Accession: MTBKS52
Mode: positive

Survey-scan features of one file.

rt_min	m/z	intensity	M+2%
17.51	484.486	1.8e1	-
17.52	579.561	5.5e1	-
17.52	732.718	3.4e1	-
17.52	870.759	1.8e1	-
17.53	574.527	5.2e1	-
17.53	512.516	4.3e1	-
17.53	651.644	4.2e1	-
17.53	510.496	4.0e1	-
17.53	728.690	3.4e1	-
17.53	482.466	2.9e1	-
17.53	520.487	2.9e1	-
17.53	673.643	2.8e1	-
17.53	612.638	2.7e1	-
17.53	569.585	2.6e1	-
17.53	525.516	2.5e1	-
17.53	511.491	2.3e1	-
17.54	630.583	5.8e1	-
17.54	563.538	4.2e1	-
17.54	553.538	4.2e1	-
17.54	215.127	4.2e1	-
17.54	702.694	4.1e1	-
17.54	705.632	3.8e1	-
17.54	534.492	3.6e1	-
17.54	570.595	3.0e1	-
17.54	304.979	3.0e1	-
17.54	721.708	2.8e1	-
17.54	496.489	2.8e1	-
17.54	541.553	2.5e1	-
17.54	685.640	2.5e1	-
17.54	514.536	2.1e1	-
17.54	752.715	1.9e1	-
17.54	470.466	1.8e1	-
17.54	543.466	1.4e1	-
17.55	643.585	4.6e1	-
17.55	663.666	4.4e1	-
17.55	659.617	4.1e1	-
17.55	587.514	3.1e1	-
17.55	742.713	2.6e1	-
17.55	530.836	2.5e1	-
17.55	544.489	2.3e1	-
17.56	603.556	5.8e1	-
17.56	595.596	5.6e1	-
17.56	678.687	5.1e1	-
17.56	661.634	4.9e1	-
17.56	714.686	3.6e1	-
17.56	641.566	3.4e1	-
17.56	521.480	3.1e1	-
17.56	640.684	2.6e1	-
17.56	740.690	2.4e1	-
17.56	102.088	2.4e1	-
17.56	1222.744	2.4e1	-
17.56	649.635	5.1e1	-
17.56	623.622	5.0e1	-
17.56	560.510	4.6e1	-
17.56	338.339	3.5e1	-
17.56	506.465	2.6e1	-
17.56	545.473	2.3e1	-
17.56	124.088	1.9e1	-
17.56	414.269	1.4e1	-
17.57	577.545	4.5e1	-
17.57	654.624	4.4e1	-
17.57	726.670	3.8e1	-
17.57	508.482	3.7e1	-
17.57	534.503	3.4e1	-
17.57	304.975	3.2e1	-
17.57	539.528	3.2e1	-
17.57	573.511	2.7e1	-
17.57	523.506	2.5e1	-
17.57	496.476	2.3e1	-
17.58	644.607	5.0e1	-
17.58	182.194	3.4e1	-
17.58	709.685	2.4e1	-
17.58	701.685	1.9e1	-
17.58	520.476	1.9e1	-
17.58	722.407	1.8e1	-
17.59	688.655	5.4e1	-
17.59	686.643	4.4e1	-
17.59	413.270	4.4e1	-
17.59	625.624	3.9e1	-
17.59	128.145	3.7e1	-
17.59	537.509	3.2e1	-
17.59	693.638	2.7e1	-
17.60	637.625	5.6e1	-
17.60	614.558	3.7e1	-
17.61	102.128	4.7e1	-
17.61	666.682	4.0e1	-
17.61	643.595	3.9e1	-
17.61	744.731	3.1e1	-
17.61	573.493	2.8e1	-
17.61	671.613	2.5e1	-
17.61	637.517	1.7e1	-
17.61	649.623	3.6e1	-
17.61	626.562	3.0e1	-
17.61	186.152	2.8e1	-
17.62	577.532	4.0e1	-
17.62	197.977	2.7e1	-
17.62	687.663	2.2e1	-
17.62	112.085	1.7e1	-
17.62	896.770	1.3e1	-
17.63	1022.645	5.3e1	-
17.63	754.684	1.8e1	-
17.64	229.140	3.8e1	-
17.64	642.596	3.5e1	-
17.64	535.496	2.9e1	-
17.64	326.881	2.5e1	-
17.64	766.718	2.4e1	-
17.65	704.691	5.5e1	-
17.65	877.850	4.5e1	-
17.65	684.627	4.0e1	-
17.65	574.534	3.6e1	-
17.65	1142.721	3.4e1	-
17.65	1346.710	2.9e1	-
17.65	705.607	2.8e1	-
17.65	909.787	2.5e1	-
17.65	771.856	2.0e1	-
17.65	970.708	1.7e1	-
17.66	129.988	5.0e1	-
17.66	649.636	4.9e1	-
17.66	663.646	4.6e1	-
17.66	540.550	3.8e1	-
17.66	530.836	3.5e1	-
17.66	1278.689	3.1e1	-
17.66	523.500	2.6e1	-
17.66	1414.674	2.3e1	-
17.66	294.942	2.0e1	-
17.66	462.852	1.5e1	-
17.67	938.766	5.7e1	-
17.67	809.854	5.5e1	-
17.67	945.828	5.0e1	-
17.67	870.765	4.7e1	-
17.67	1246.774	3.5e1	-
17.67	599.526	3.3e1	-
17.67	1210.719	3.0e1	-
17.67	556.581	2.4e1	-
17.67	442.302	1.7e1	-
17.67	509.480	1.7e1	-
17.67	870.779	5.4e1	-
17.67	809.865	5.1e1	-
17.67	1006.769	4.4e1	-
17.67	1074.742	4.1e1	-
17.67	229.142	3.1e1	-
17.67	709.667	3.0e1	-
17.67	583.592	2.4e1	-
17.67	294.937	2.1e1	-
17.67	1000.734	1.4e1	-
17.68	401.933	5.5e1	-
17.68	616.578	5.3e1	-
17.68	1221.739	4.4e1	49
17.68	661.641	4.2e1	-
17.68	530.840	3.4e1	-
17.68	714.681	3.2e1	-
17.68	1482.641	2.4e1	-
17.68	598.824	2.0e1	-
17.68	1550.657	1.9e1	-
17.68	872.795	1.9e1	-
17.68	975.834	1.6e1	-
17.69	1110.785	5.7e1	-
17.69	576.549	5.4e1	-
17.69	242.920	2.9e1	-
17.69	1045.763	2.5e1	-
17.69	1242.673	2.2e1	-
17.69	808.806	1.4e1	-
17.70	635.615	5.1e1	-
17.70	686.634	4.6e1	-
17.70	651.656	4.1e1	-
17.70	701.665	3.2e1	-
17.70	482.466	1.8e1	-
17.70	722.407	1.5e1	-
17.71	401.939	5.2e1	-
17.71	1178.774	4.7e1	-
17.71	628.576	4.5e1	-
17.71	649.628	4.2e1	-
17.71	629.561	4.1e1	-
17.71	1013.819	3.9e1	-
17.71	586.518	3.9e1	-
17.71	1382.729	2.6e1	-
17.71	839.835	2.5e1	-
17.71	727.685	2.0e1	-
17.71	787.822	1.8e1	-
17.72	687.637	4.5e1	-
17.72	1231.728	2.6e1	-
17.72	719.729	2.5e1	-
17.72	559.501	2.4e1	-
17.72	1007.766	2.3e1	-
17.72	557.476	2.1e1	-
17.72	903.721	1.9e1	-
17.72	514.543	1.8e1	-
17.72	603.561	5.3e1	-
17.72	822.522	5.1e1	-
17.72	1022.664	4.5e1	-
17.72	577.546	4.2e1	-
17.72	575.520	4.0e1	-
17.72	657.602	4.0e1	-
17.72	1081.809	3.8e1	-
17.72	601.530	3.7e1	-
17.72	673.633	3.6e1	-
17.72	512.510	3.5e1	-
17.72	639.662	2.9e1	-
17.72	740.689	2.7e1	-
17.72	1249.715	2.4e1	-
